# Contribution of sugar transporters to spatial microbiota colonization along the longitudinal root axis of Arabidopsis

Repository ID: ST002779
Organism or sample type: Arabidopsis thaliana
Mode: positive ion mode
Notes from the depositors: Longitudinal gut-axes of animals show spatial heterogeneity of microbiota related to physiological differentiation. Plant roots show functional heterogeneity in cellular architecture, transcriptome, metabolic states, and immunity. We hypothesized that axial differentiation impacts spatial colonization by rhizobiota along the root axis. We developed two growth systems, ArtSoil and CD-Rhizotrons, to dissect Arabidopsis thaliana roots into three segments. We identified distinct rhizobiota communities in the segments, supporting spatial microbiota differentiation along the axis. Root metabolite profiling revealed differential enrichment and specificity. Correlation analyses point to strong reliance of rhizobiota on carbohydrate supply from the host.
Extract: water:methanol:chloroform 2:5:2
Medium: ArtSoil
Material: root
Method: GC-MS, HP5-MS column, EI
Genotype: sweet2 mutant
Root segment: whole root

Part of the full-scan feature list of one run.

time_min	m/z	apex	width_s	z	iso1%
12.67	172.0	5.0e3	2	-	-
12.67	144.0	4.5e3	2	-	-
12.67	214.1	3.9e3	2	-	-
12.67	84.0	3.3e3	3	-	-
12.67	191.0	3.2e3	4	-	-
12.67	174.0	3.0e3	2	-	-
12.67	349.1	2.8e3	2	-	-
12.67	205.1	2.8e3	4	-	-
12.67	98.0	2.4e3	2	-	-
12.67	125.0	2.4e3	2	-	-
12.67	90.0	2.2e3	2	-	-
12.67	202.0	1.7e4	2	-	-
12.67	103.0	1.4e4	3	1	11
12.67	243.1	6.9e3	2	-	-
12.67	333.1	6.9e3	2	1	32
12.67	216.1	6.0e3	2	-	-
12.67	128.0	5.2e3	2	-	-
12.67	101.0	4.0e3	2	-	-
12.67	102.0	3.7e3	2	-	-
12.67	316.1	3.4e3	2	1	34
12.67	221.0	3.3e3	4	-	-
12.67	169.0	3.0e3	2	-	-
12.67	363.1	2.8e3	2	1	39
12.67	119.0	2.6e3	2	-	-
12.67	155.0	2.2e3	3	-	-
12.67	229.0	2.1e3	2	-	-
12.67	305.1	7.3e3	2	1	31
12.67	246.1	5.5e3	2	-	-
12.67	336.1	3.4e3	2	1	34
12.67	335.1	3.1e3	2	-	-
12.68	307.1	5.2e3	2	-	-
12.68	271.1	5.2e3	2	1	25
12.68	408.2	4.5e3	2	1	36
12.68	347.1	2.4e3	2	-	-
12.74	83.1	2.3e3	2	-	-
12.75	174.1	5.5e3	2	-	-
12.82	189.0	1.1e4	2	-	-
12.82	277.1	5.9e3	2	1	30
12.82	191.1	4.5e3	3	-	-
12.82	233.1	4.1e3	2	-	-
12.82	205.1	7.1e3	2	1	24
12.82	160.0	5.4e3	2	-	-
12.82	190.0	3.0e3	2	-	-
12.83	187.0	2.5e3	2	-	-
12.83	303.1	2.2e3	2	1	32
12.83	169.1	2.4e3	2	-	-
12.84	204.1	7.2e3	3	-	-
12.85	146.1	3.7e3	2	-	-
12.85	61.0	2.6e3	4	-	-
12.85	115.0	4.7e3	2	-	-
12.85	91.0	2.2e3	3	-	-
12.86	157.1	1.2e4	2	-	-
12.86	84.1	1.2e4	2	-	-
12.86	74.1	1.2e4	3	-	-
12.86	83.1	1.2e4	2	-	-
12.86	90.1	1.1e4	2	-	-
12.86	158.0	8.8e3	2	-	-
12.86	116.0	8.7e3	2	-	-
12.86	229.1	7.4e3	2	-	-
12.86	275.1	5.5e3	2	-	-
12.86	230.1	4.4e3	2	-	-
12.86	139.0	4.1e3	2	-	-
12.86	145.1	3.8e3	2	-	-
12.86	140.0	3.5e3	2	-	-
12.86	172.1	3.4e3	2	-	-
12.86	142.0	2.9e3	2	-	-
12.86	113.0	2.9e3	2	-	-
12.86	186.0	2.2e3	2	-	-
12.86	243.1	3.1e3	2	-	-
12.86	258.1	2.8e3	2	-	-
12.86	257.1	2.7e3	2	-	-
12.86	231.0	2.5e3	2	-	-
12.86	144.0	2.3e3	2	-	-
12.86	185.0	2.1e3	3	-	-
12.87	220.1	4.0e3	2	-	-
12.89	240.0	2.2e3	2	-	-
12.90	166.0	6.0e3	2	-	-
12.90	224.1	4.5e3	2	1	24
12.90	255.1	3.8e3	2	-	-
12.90	181.0	3.6e3	2	-	-
12.90	239.1	2.1e3	2	-	-
12.90	128.1	7.9e3	2	-	-
12.90	85.0	4.6e3	2	-	-
12.90	109.0	2.4e3	2	-	-
12.90	232.1	3.0e3	3	-	-
12.90	110.0	2.6e3	2	-	-
12.91	292.2	1.2e4	2	1	27
12.91	165.0	3.1e3	2	-	-
12.91	261.1	2.3e3	2	-	-
12.91	129.0	1.6e4	2	-	-
12.91	221.1	6.1e3	2	-	-
12.91	288.1	5.2e3	1	1	33
12.91	306.1	5.1e3	1	-	-
12.91	145.0	4.4e3	2	-	-
12.91	146.1	3.6e3	2	-	-
12.92	171.0	3.2e3	2	-	-
12.92	307.1	2.3e3	2	-	-
12.92	244.1	2.2e3	2	-	-
12.92	275.1	1.2e4	2	1	27
12.92	272.0	2.6e3	2	-	-
